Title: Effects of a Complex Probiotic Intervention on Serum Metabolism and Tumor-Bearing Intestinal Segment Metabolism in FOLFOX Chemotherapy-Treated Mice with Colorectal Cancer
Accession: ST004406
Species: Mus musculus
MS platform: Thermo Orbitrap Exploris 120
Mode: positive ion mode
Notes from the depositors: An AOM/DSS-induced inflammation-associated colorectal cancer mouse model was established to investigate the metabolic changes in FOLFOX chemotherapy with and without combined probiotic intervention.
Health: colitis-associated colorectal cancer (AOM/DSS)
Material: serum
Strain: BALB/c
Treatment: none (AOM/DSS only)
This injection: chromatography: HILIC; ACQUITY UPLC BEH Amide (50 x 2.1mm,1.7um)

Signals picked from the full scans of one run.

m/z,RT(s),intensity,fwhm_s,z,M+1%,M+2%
552.330,136,1.0e5,3,-,-,-
272.186,136,9.7e4,6,-,-,-
557.012,136,9.0e4,6,3,87,-
835.605,136,7.7e4,9,-,-,-
813.620,136,5.4e4,7,-,-,-
194.037,136,1.9e6,3,-,-,-
211.063,136,7.0e5,3,-,-,-
196.034,136,5.9e5,3,-,-,-
220.137,136,4.7e5,3,-,-,-
400.269,136,4.2e5,4,-,-,-
267.059,136,2.4e5,4,-,-,-
213.060,136,2.3e5,3,-,-,-
206.118,136,1.2e5,4,-,-,-
283.033,136,9.6e4,3,-,-,-
343.045,136,7.6e4,4,-,-,-
571.687,136,7.3e4,7,-,-,-
245.077,136,7.0e4,4,-,-,-
357.153,136,6.7e4,3,-,-,-
804.487,136,6.4e4,8,2,70,-
289.041,136,5.9e4,3,-,-,-
160.086,136,5.2e4,7,-,-,-
346.019,136,4.5e4,3,-,-,-
402.285,137,8.5e5,4,1,21,-
332.243,137,8.3e5,2,-,-,-
144.066,137,4.9e5,7,-,-,-
152.071,137,2.1e5,5,-,-,-
158.118,137,9.1e4,8,-,-,-
374.072,137,5.5e4,10,-,-,-
87.055,138,2.1e5,33,-,-,-
150.077,138,1.9e5,5,-,-,-
328.212,138,8.8e4,2,-,-,-
586.362,138,4.7e4,10,3,84,-
826.501,138,4.7e4,8,2,82,-
498.356,139,6.6e5,3,-,-,-
175.063,139,5.8e5,3,-,-,-
294.170,139,1.1e5,3,-,-,-
178.086,139,9.5e4,3,-,-,-
285.131,139,7.2e4,3,-,-,-
258.109,139,3.5e5,4,-,-,-
236.165,139,3.0e5,5,-,-,-
845.674,139,1.6e5,3,-,-,-
398.254,139,1.3e5,5,-,-,-
118.123,139,5.8e4,13,-,-,-
70.029,140,4.6e5,30,-,-,-
87.092,140,2.4e5,11,-,-,-
151.087,140,2.1e5,14,-,-,-
292.949,140,1.2e5,4,-,-,-
276.975,140,9.7e4,3,-,-,-
359.150,140,9.2e4,4,-,-,-
250.038,140,9.0e4,3,-,-,-
119.064,140,7.6e4,11,-,-,-
254.994,140,5.4e4,3,-,-,-
129.102,141,5.2e5,3,-,-,-
108.048,141,1.1e5,3,-,-,-
133.076,141,5.6e4,20,-,-,-
316.212,142,3.2e5,6,-,-,-
146.118,142,3.2e5,4,-,-,-
817.643,142,1.8e5,2,-,-,-
139.098,142,8.3e4,5,-,-,-
176.082,142,8.2e4,8,-,-,-
174.112,142,5.3e4,4,-,-,-
156.102,142,4.9e4,5,-,-,-
130.098,142,7.8e5,3,-,-,-
688.346,142,2.2e5,3,1,40,-
248.103,142,1.9e5,8,-,-,-
112.087,142,1.8e5,15,-,-,-
170.129,142,1.4e5,16,-,-,-
260.053,142,1.0e5,10,-,-,-
203.093,142,8.4e4,18,-,-,-
168.074,142,5.6e4,27,-,-,-
360.145,142,4.9e4,7,-,-,-
97.076,143,3.5e5,34,-,-,-
664.346,143,3.4e5,3,1,30,-
258.170,143,3.1e5,8,1,16,-
153.063,143,2.5e5,29,-,-,-
644.377,143,2.3e5,3,-,-,-
332.243,143,1.9e5,3,-,-,-
244.079,143,1.9e5,10,-,-,-
182.027,143,1.8e5,4,-,-,-
155.129,143,1.0e5,30,-,-,-
216.077,143,7.7e4,21,-,-,-
188.092,143,4.6e4,5,-,-,-
83.060,144,7.7e5,34,1,5,-
246.124,144,4.7e5,4,1,14,-
158.154,144,1.7e5,19,-,-,-
366.227,144,1.5e5,2,-,-,-
642.361,144,1.2e5,2,-,-,-
204.087,144,1.1e5,10,-,-,-
104.992,144,1.1e5,18,-,-,-
154.061,144,7.3e4,4,-,-,-
85.028,144,5.0e4,3,-,-,-
222.098,144,4.7e4,8,-,-,-
110.060,144,4.7e4,27,-,-,-
175.087,145,2.3e6,6,1,11,-
192.113,145,2.2e6,5,1,11,-
172.063,145,1.6e6,4,-,-,-
191.095,145,5.4e5,4,-,-,-
155.060,145,4.2e5,4,-,-,-
640.346,145,3.5e5,3,1,34,-
176.147,145,2.5e5,4,-,-,-
259.069,145,1.4e5,9,-,-,-
156.068,145,1.2e5,5,-,-,-
245.099,145,1.0e5,3,-,-,-
171.055,145,7.9e4,5,-,-,-
118.065,145,6.3e4,4,-,-,-
187.098,145,6.3e4,15,-,-,-
506.278,145,4.8e4,26,-,-,-
165.102,145,4.7e4,27,-,-,-
268.152,145,4.6e4,3,-,-,-
374.254,145,1.3e6,4,1,20,-
345.135,145,2.6e5,5,1,18,-
388.215,145,2.6e5,3,-,-,-
616.346,145,2.4e5,2,-,-,-
326.146,145,2.3e5,3,-,-,-
174.068,145,2.0e5,4,-,-,-
330.227,145,1.8e5,5,-,-,-
146.060,145,1.5e5,6,-,-,-
495.296,145,5.2e4,3,-,-,-
319.165,146,1.2e6,3,-,-,-
184.073,146,2.5e5,11,-,-,-
263.175,146,1.7e5,9,-,-,-
238.093,146,1.7e5,4,-,-,-
144.113,146,1.4e5,15,-,-,-
100.112,146,1.1e5,32,-,-,-
160.097,146,9.1e4,3,-,-,-
224.113,146,5.7e4,3,-,-,-
344.151,146,5.3e4,8,-,-,-
111.051,146,5.1e4,5,-,-,-
94.065,146,4.9e4,4,-,-,-
347.150,147,2.4e6,3,1,22,-
603.293,147,1.4e6,2,-,-,-
638.330,147,1.2e6,2,-,-,-
643.286,147,8.0e5,2,-,-,-
386.199,147,2.3e5,3,-,-,-
263.103,147,1.7e5,3,1,23,-
362.161,147,1.4e5,8,-,-,-
288.253,147,1.3e5,5,-,-,-
662.330,147,9.8e4,3,-,-,-
185.092,147,6.8e4,7,-,-,-
478.198,147,5.5e4,13,-,-,-
276.049,147,5.1e4,3,-,-,-
477.275,147,4.7e4,3,-,-,-
304.212,148,1.1e6,3,-,-,-
266.139,148,4.5e5,3,-,-,-
90.091,148,3.1e5,34,-,-,-
204.123,148,1.9e5,4,-,-,-
364.177,148,6.1e4,3,-,-,-
111.060,148,5.6e4,8,-,-,-
184.108,148,5.1e4,26,-,-,-
372.238,148,2.7e5,3,-,-,-
144.102,148,1.3e5,8,-,-,-
169.037,148,6.5e4,27,-,-,-
328.212,148,6.1e4,3,-,-,-
250.119,148,4.8e4,4,-,-,-
337.274,149,6.0e5,2,-,-,-
120.102,149,7.5e4,8,-,-,-
311.208,149,6.2e4,13,-,-,-
187.048,150,1.4e5,16,-,-,-
111.050,150,5.6e4,6,-,-,-
132.102,151,2.6e6,3,1,7,-
300.181,151,2.2e5,3,-,-,-
188.176,151,4.6e4,17,-,-,-
227.086,152,2.0e6,3,-,-,-
243.060,152,1.7e6,3,-,-,-
302.196,152,1.1e6,4,1,15,-
191.085,152,9.9e5,4,1,14,-
645.301,152,3.5e5,3,-,-,-
130.050,152,1.5e5,4,-,-,-
179.118,152,1.1e5,32,-,-,-
282.191,152,1.0e5,5,-,-,-
349.166,152,7.4e4,6,-,-,-
216.123,152,7.3e4,15,-,-,-
117.102,152,6.1e4,27,-,-,-
183.113,152,5.5e4,13,-,-,-
216.134,152,5.4e4,23,-,-,-
177.981,152,5.1e4,12,-,-,-
188.128,152,5.1e4,4,-,-,-
281.090,152,5.0e4,8,-,-,-
209.128,152,4.8e4,5,-,-,-
643.286,152,2.3e6,2,1,31,-
583.324,152,1.7e6,2,-,-,-
70.065,152,1.5e6,33,1,6,-
659.258,152,1.4e6,2,-,-,-
361.274,152,1.2e6,2,1,24,-
113.071,152,9.7e5,34,1,6,-
220.108,152,9.3e5,6,1,12,-
89.035,152,5.4e5,6,-,-,-
244.154,152,5.3e5,4,1,13,-
681.242,152,4.5e5,2,-,-,-
665.268,152,4.3e5,2,-,-,-
127.098,152,4.2e5,15,-,-,-
122.081,152,4.2e5,6,-,-,-
165.066,152,3.7e5,25,-,-,-
98.071,152,3.4e5,10,-,-,-
256.097,152,2.9e5,4,-,-,-
107.049,152,2.7e5,34,-,-,-
246.134,152,2.6e5,9,-,-,-
163.050,152,2.4e5,32,-,-,-
102.091,152,2.3e5,34,-,-,-
89.071,152,2.2e5,13,-,-,-
136.062,152,2.0e5,32,-,-,-
193.097,152,1.9e5,7,-,-,-
360.184,152,1.9e5,4,-,-,-
237.098,152,1.5e5,5,-,-,-
142.086,152,1.4e5,10,-,-,-
148.039,152,1.0e5,24,-,-,-
115.087,152,9.5e4,15,-,-,-
232.118,152,8.8e4,20,-,-,-
174.079,152,8.2e4,8,-,-,-
82.053,152,7.8e4,24,-,-,-
225.207,152,7.3e4,29,-,-,-
106.086,152,6.9e4,12,-,-,-
200.128,152,6.7e4,5,-,-,-
141.077,152,6.7e4,10,-,-,-
124.051,152,6.6e4,9,-,-,-
187.071,152,6.4e4,28,-,-,-
75.055,152,6.0e4,15,-,-,-
105.066,152,6.0e4,17,-,-,-
234.087,152,5.6e4,5,-,-,-
178.071,152,5.4e4,10,-,-,-
126.103,152,5.2e4,23,-,-,-
238.191,152,4.8e4,8,-,-,-
249.160,152,4.6e4,11,-,-,-
581.309,153,5.4e5,2,-,-,-
74.071,153,5.2e5,3,-,-,-
110.071,153,4.2e5,28,-,-,-
238.165,153,2.9e5,4,-,-,-
129.102,153,2.4e5,9,-,-,-
104.071,153,2.2e5,34,-,-,-
139.061,153,9.0e4,30,-,-,-
103.087,153,8.3e4,15,-,-,-
198.124,153,7.4e4,31,-,-,-
141.102,153,6.7e4,30,-,-,-
141.139,153,6.0e4,26,-,-,-
169.097,153,5.9e4,29,-,-,-
182.081,153,5.2e4,7,-,-,-
148.063,153,4.7e4,23,-,-,-
192.102,154,1.3e6,3,-,-,-
194.139,154,3.3e5,3,-,-,-
152.079,154,2.2e5,14,-,-,-
144.982,154,2.0e5,24,-,-,-
217.097,154,1.8e5,4,-,-,-
112.062,154,1.2e5,4,-,-,-
146.980,154,9.4e4,24,-,-,-
579.293,154,2.6e6,2,1,29,-
597.303,154,1.8e6,3,1,30,-
191.081,154,6.9e5,5,1,10,-
619.286,154,5.2e5,3,-,-,-
614.330,154,3.1e5,3,-,-,-
85.029,154,2.6e5,2,-,-,-
173.081,154,2.0e5,2,-,-,-
573.303,154,2.0e5,2,-,-,-
85.027,154,1.2e5,3,-,-,-
121.065,154,8.6e4,7,-,-,-
402.098,154,6.1e4,5,-,-,-
345.087,155,2.1e6,3,1,22,-
277.089,155,1.5e6,3,1,11,-
293.063,155,8.4e5,3,-,-,-
148.114,155,4.8e5,9,-,-,-
175.119,155,3.6e5,5,-,-,-
264.126,155,2.9e5,3,-,-,-
264.054,155,2.8e5,3,1,16,-
103.054,155,2.5e5,3,-,-,-
369.112,155,2.4e5,2,-,-,-
176.071,155,2.3e5,6,-,-,-
210.050,155,2.2e5,3,-,-,-
248.077,155,1.9e5,3,-,-,-
245.060,155,1.8e5,4,-,-,-
254.136,155,1.8e5,3,-,-,-
149.060,155,1.8e5,3,-,-,-
282.027,155,1.7e5,3,-,-,-
229.037,155,1.7e5,3,-,-,-
131.049,155,1.3e5,3,-,-,-
286.036,155,1.3e5,3,-,-,-
147.117,155,1.3e5,8,-,-,-
375.098,155,1.1e5,4,-,-,-
359.124,155,9.3e4,6,-,-,-
284.022,155,6.2e4,3,-,-,-
546.282,155,5.8e4,8,-,-,-
174.055,155,5.6e4,7,-,-,-
162.055,155,5.5e4,25,-,-,-
142.976,155,4.8e4,13,-,-,-
171.113,156,3.2e5,4,-,-,-
261.217,156,2.0e5,3,-,-,-
113.163,156,1.5e5,5,-,-,-
333.171,156,9.8e4,4,-,-,-
469.074,156,8.3e4,3,-,-,-
384.096,156,5.4e4,3,-,-,-
629.503,156,4.9e4,5,-,-,-
349.073,156,4.8e4,3,-,-,-
270.202,157,1.3e6,3,-,-,-
243.183,157,7.5e5,3,-,-,-
245.180,157,2.4e5,3,-,-,-
207.206,157,9.7e4,3,-,-,-
556.442,157,7.1e4,13,-,-,-
365.047,157,5.2e4,3,-,-,-
644.494,157,4.8e4,10,-,-,-
624.237,157,4.8e4,20,-,-,-
585.476,157,4.7e4,8,-,-,-
105.104,157,6.8e5,5,1,5,-
170.060,157,2.6e5,3,-,-,-
146.060,157,2.6e5,3,-,-,-
198.974,157,2.5e5,3,-,-,-
132.095,157,1.9e5,3,-,-,-
335.128,157,1.8e5,3,-,-,-
249.061,157,1.6e5,3,-,-,-
100.076,157,1.6e5,5,-,-,-
407.075,157,1.5e5,3,-,-,-
232.103,157,8.3e4,5,-,-,-
229.086,157,7.3e4,8,-,-,-
423.107,157,6.8e4,3,-,-,-
265.035,157,6.8e4,5,-,-,-
303.065,157,6.7e4,5,-,-,-
160.097,157,6.2e4,3,-,-,-
274.115,157,6.1e4,4,-,-,-
193.118,157,5.8e4,4,-,-,-
272.018,157,5.1e4,15,-,-,-
481.207,157,5.0e4,3,-,-,-
527.435,157,5.0e4,34,-,-,-
484.227,157,4.8e4,3,-,-,-
159.092,157,4.6e4,3,-,-,-
132.107,158,3.0e5,3,-,-,-
248.043,158,2.1e5,5,-,-,-
155.010,158,1.9e5,3,-,-,-
345.188,158,1.7e5,3,-,-,-
342.170,158,1.5e5,3,-,-,-
458.347,158,1.3e5,2,-,-,-
251.061,158,1.0e5,5,-,-,-
255.119,158,9.8e4,8,-,-,-
233.088,158,9.3e4,5,-,-,-
515.191,158,9.0e4,3,-,-,-
250.038,158,8.5e4,4,-,-,-
214.948,158,8.0e4,3,-,-,-
134.114,158,6.7e4,5,-,-,-
612.183,158,6.4e4,22,-,-,-
148.133,158,6.3e4,5,-,-,-
247.201,159,1.5e6,3,1,13,-
230.242,159,1.4e6,3,1,11,-
249.181,159,8.1e5,3,-,-,-
271.162,159,3.9e5,3,-,-,-
242.100,159,2.7e5,5,-,-,-
222.183,159,2.3e5,3,-,-,-
167.048,159,2.3e5,10,-,-,-
331.203,159,8.8e4,3,-,-,-
659.513,159,4.8e4,7,-,-,-
530.175,159,4.6e4,6,-,-,-
244.221,159,2.2e6,3,1,9,-
266.203,159,1.9e6,3,1,11,-
261.181,159,1.8e6,3,1,13,-
220.118,159,1.7e6,3,1,8,-
216.054,159,7.0e5,3,-,-,-
98.975,159,3.2e5,11,-,-,-
282.177,159,2.7e5,3,-,-,-
202.155,159,2.1e5,4,-,-,-
105.113,159,1.9e5,4,-,-,-
200.077,159,1.9e5,3,-,-,-
236.162,159,1.4e5,3,-,-,-
202.107,159,1.2e5,4,-,-,-
234.027,159,1.2e5,3,-,-,-
126.136,159,1.1e5,3,-,-,-
246.181,159,8.7e4,5,-,-,-
184.097,159,6.8e4,3,-,-,-
176.092,159,5.9e4,3,-,-,-
174.160,159,5.0e4,6,-,-,-
253.057,159,4.5e4,4,-,-,-
283.162,160,8.2e5,3,-,-,-
209.092,160,2.5e5,6,1,16,-
149.124,160,2.4e5,4,-,-,-
459.250,160,1.9e5,8,1,30,-
165.098,160,1.5e5,4,-,-,-
182.058,160,1.3e5,3,-,-,-
234.127,160,1.2e5,3,-,-,-
476.277,160,1.1e5,9,-,-,-
191.150,160,7.6e4,4,-,-,-
441.240,160,6.6e4,6,-,-,-
247.176,161,3.7e5,4,-,-,-
338.149,161,3.0e5,3,1,27,-
417.240,161,2.0e5,9,-,-,-
118.074,161,1.4e5,3,-,-,-
435.250,161,1.4e5,8,1,30,-
292.198,161,1.2e5,5,-,-,-
307.122,161,1.0e5,3,-,-,-
337.187,161,9.1e4,5,-,-,-
192.065,161,7.9e4,6,-,-,-
282.222,161,6.7e4,39,-,-,-
457.233,161,6.2e4,8,-,-,-
176.139,161,8.7e5,6,1,7,-
177.134,161,4.2e5,4,-,-,-
244.177,161,2.1e5,4,-,-,-
273.135,161,9.3e4,4,-,-,-
206.150,161,7.3e4,7,-,-,-
202.118,162,1.2e6,6,1,8,-
229.037,162,2.0e5,4,-,-,-
180.978,162,1.7e5,8,-,-,-
157.975,162,1.3e5,22,-,-,-
452.277,162,9.6e4,9,-,-,-
199.101,162,6.4e4,5,-,-,-
159.970,162,5.5e4,8,-,-,-
178.086,163,1.8e6,4,1,11,-
117.048,163,6.8e5,9,-,-,-
